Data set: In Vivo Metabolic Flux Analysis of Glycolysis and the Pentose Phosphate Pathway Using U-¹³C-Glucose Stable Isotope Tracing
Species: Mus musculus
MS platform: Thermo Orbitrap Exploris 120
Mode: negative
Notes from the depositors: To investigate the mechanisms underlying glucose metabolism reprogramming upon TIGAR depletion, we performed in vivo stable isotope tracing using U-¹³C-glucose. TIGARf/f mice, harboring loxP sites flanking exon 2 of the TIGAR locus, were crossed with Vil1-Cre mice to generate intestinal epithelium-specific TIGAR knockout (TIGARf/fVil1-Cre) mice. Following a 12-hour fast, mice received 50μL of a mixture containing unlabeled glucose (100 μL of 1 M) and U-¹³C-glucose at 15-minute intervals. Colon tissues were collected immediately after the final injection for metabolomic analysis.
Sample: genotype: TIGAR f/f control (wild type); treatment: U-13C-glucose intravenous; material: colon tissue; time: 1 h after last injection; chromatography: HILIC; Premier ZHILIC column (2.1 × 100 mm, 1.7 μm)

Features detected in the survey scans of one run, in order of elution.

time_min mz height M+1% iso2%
4.38 227.065 8.8e5 21 -
4.38 87.009 8.4e5 - -
4.38 194.906 3.3e5 - -
4.38 167.044 2.5e5 - -
4.38 146.966 1.8e5 - -
4.38 220.007 1.7e5 - -
4.38 275.041 1.7e5 - -
4.38 388.110 6.0e5 17 6
4.38 154.947 2.7e5 - -
4.38 305.023 2.0e5 - -
4.39 116.929 1.0e6 - -
4.39 361.091 1.0e6 19 33
4.39 152.996 3.8e5 - -
4.39 171.006 3.7e5 - -
4.39 198.061 2.2e5 - -
4.39 223.020 2.0e5 - -
4.39 147.069 1.1e6 - -
4.39 154.062 3.1e5 - -
4.39 234.999 1.8e5 - -
4.40 784.150 7.0e5 38 7
4.40 148.072 5.4e5 - -
4.40 474.193 3.8e5 41 -
4.40 197.058 2.7e5 - -
4.40 303.081 2.4e5 - -
4.40 328.124 1.9e5 - -
4.40 414.128 1.8e5 - -
4.40 127.051 1.5e6 - -
4.40 168.043 4.3e5 - -
4.40 737.226 3.5e5 23 -
4.40 253.009 1.7e5 - -
4.41 402.165 1.2e6 - -
4.41 147.069 1.1e6 - -
4.41 171.006 7.9e5 - -
4.41 277.140 6.6e5 10 -
4.41 128.035 5.9e5 - -
4.41 165.040 5.9e5 - -
4.41 198.061 3.9e5 - -
4.41 175.072 2.2e5 - -
4.41 404.171 2.0e5 - -
4.41 196.054 4.4e5 - -
4.41 128.055 3.3e5 - -
4.41 656.226 2.2e5 21 -
4.41 168.078 2.2e5 - -
4.42 75.009 1.0e6 - -
4.42 912.325 8.9e5 32 -
4.42 398.120 8.3e5 - -
4.42 171.006 8.2e5 - -
4.42 152.996 7.0e5 - -
4.42 403.168 3.6e5 - -
4.42 243.077 3.4e5 - -
4.42 117.019 2.5e5 - -
4.42 499.183 2.3e5 - -
4.42 199.064 2.1e5 - -
4.42 89.024 1.3e6 - -
4.42 75.009 1.0e6 - -
4.42 319.091 8.3e5 - -
4.42 103.004 8.3e5 - -
4.42 168.043 7.5e5 - -
4.42 78.959 6.0e5 - -
4.42 428.109 5.5e5 - -
4.42 113.036 5.4e5 - -
4.42 299.102 4.9e5 - -
4.42 292.072 3.2e5 - -
4.42 78.958 2.5e5 - -
4.42 928.299 2.2e5 46 -
4.42 245.090 2.1e5 - -
4.43 165.040 1.1e6 - -
4.43 655.223 1.0e6 - -
4.43 191.020 9.1e5 - -
4.43 179.056 5.1e5 11 -
4.43 257.043 4.9e5 - -
4.43 197.058 3.5e5 - -
4.43 671.197 3.3e5 - -
4.43 321.083 2.8e5 - -
4.43 129.019 8.4e5 - -
4.43 770.301 6.4e5 32 -
4.43 201.071 4.9e5 12 -
4.43 1027.403 4.4e5 40 -
4.43 88.040 4.1e5 - -
4.43 118.051 3.7e5 - -
4.44 114.020 7.8e5 - -
4.44 832.301 6.1e5 36 13
4.44 95.025 2.0e5 - -
4.44 113.036 1.6e6 - -
4.44 74.025 1.0e6 - -
4.44 147.030 6.6e5 - -
4.44 852.304 3.7e5 33 -
4.44 806.278 2.8e5 - -
4.44 245.114 1.9e5 - -
4.44 317.114 1.8e5 - -
4.45 197.022 2.0e5 - -
4.45 388.149 9.8e5 16 -
4.45 114.020 7.7e5 7 -
4.45 299.097 6.0e5 31 20
4.46 113.036 1.6e6 6 -
4.46 285.082 8.6e5 14 -
4.46 305.135 4.8e5 20 -
4.46 187.109 4.7e5 - -
4.46 595.202 2.3e5 - -
4.46 361.138 7.5e5 17 -
4.46 154.062 5.5e5 - -
4.46 259.013 8.9e5 9 5
4.46 272.086 7.6e5 25 15
4.46 134.895 3.6e5 - -
4.46 191.067 2.2e5 - -
4.47 230.115 6.0e5 11 -
4.47 262.054 2.3e5 16 -
4.47 231.060 1.6e6 16 3
4.47 213.049 2.4e5 12 -
4.48 216.024 6.1e5 7 -
4.48 186.038 4.2e5 - -
4.48 99.009 2.5e5 - -
4.48 189.013 9.8e5 9 -
4.48 136.892 2.0e5 - -
4.48 446.152 1.9e5 - -
4.49 307.067 6.4e5 14 -
4.49 146.966 3.3e5 - -
4.50 220.007 2.3e5 - -
4.50 172.958 2.4e5 - -
4.51 194.906 1.2e6 - -
4.51 134.895 5.1e5 - -
4.51 146.966 4.0e5 - -
4.51 161.046 3.9e5 - -
4.51 154.947 3.1e5 - -
4.51 195.906 1.7e5 - -
4.53 404.105 4.3e5 15 -
4.53 165.040 1.6e6 - -
4.53 89.024 1.3e6 - -
4.53 101.024 1.2e6 - -
4.53 145.062 1.2e6 - -
4.53 99.009 1.1e6 - -
4.53 278.981 5.2e5 - -
4.53 83.014 4.7e5 - -
4.53 78.959 2.0e5 - -
4.54 105.039 5.8e5 - -
4.54 377.086 6.3e5 14 32
4.55 71.014 1.5e6 - -
4.55 125.024 7.6e5 - -
4.55 158.939 3.6e5 - -
4.55 72.009 3.0e5 - -
4.55 199.001 2.4e5 - -
4.55 95.025 1.7e5 - -
4.55 96.970 8.1e5 - -
4.55 105.039 6.6e5 - -
4.55 78.919 2.6e5 - -
4.55 196.054 2.5e5 - -
4.55 269.139 1.9e5 - -
4.56 317.129 7.0e5 - -
4.56 172.053 6.0e5 - -
4.56 114.020 5.5e5 - -
4.56 120.038 4.6e5 - -
4.56 292.095 3.1e5 - -
4.56 221.086 2.7e5 - -
4.56 166.975 2.5e5 - -
4.56 236.105 2.3e5 - -
4.56 254.140 2.0e5 - -
4.56 367.105 1.4e6 17 -
4.56 323.146 7.9e5 12 -
4.56 217.119 6.9e5 - -
4.56 115.004 6.0e5 - -
4.56 127.051 5.3e5 - -
4.56 222.062 5.2e5 - -
4.56 173.093 4.8e5 - -
4.56 244.130 4.3e5 - -
4.56 284.099 3.7e5 - -
4.56 185.076 3.3e5 - -
4.56 253.145 3.2e5 - -
4.56 136.033 3.2e5 - -
4.56 234.976 2.9e5 - -
4.56 298.130 2.8e5 - -
4.56 225.099 2.8e5 - -
4.56 102.028 2.7e5 - -
4.56 486.999 2.6e5 - -
4.56 299.006 2.3e5 - -
4.56 143.035 2.2e5 - -
4.56 98.061 2.2e5 - -
4.56 92.034 2.1e5 - -
4.56 341.030 2.0e5 - -
4.56 504.263 1.8e5 - -
4.56 113.036 1.3e6 - -
4.56 90.019 1.2e6 - -
4.56 238.156 1.2e6 14 -
4.56 119.035 1.2e6 - -
4.56 170.046 1.1e6 - -
4.56 195.051 1.0e6 - -
4.56 220.083 6.6e5 - -
4.56 305.023 6.5e5 - -
4.56 265.148 5.4e5 - -
4.56 232.094 5.1e5 - -
4.56 366.109 4.4e5 - -
4.56 78.959 4.2e5 - -
4.56 113.024 4.2e5 - -
4.56 293.176 4.0e5 - -
4.56 171.049 3.9e5 - -
4.56 221.012 3.2e5 - -
4.56 237.092 2.9e5 - -
4.56 173.056 2.7e5 - -
4.56 106.042 2.4e5 - -
4.56 341.109 2.3e5 - -
4.56 282.958 2.2e5 - -
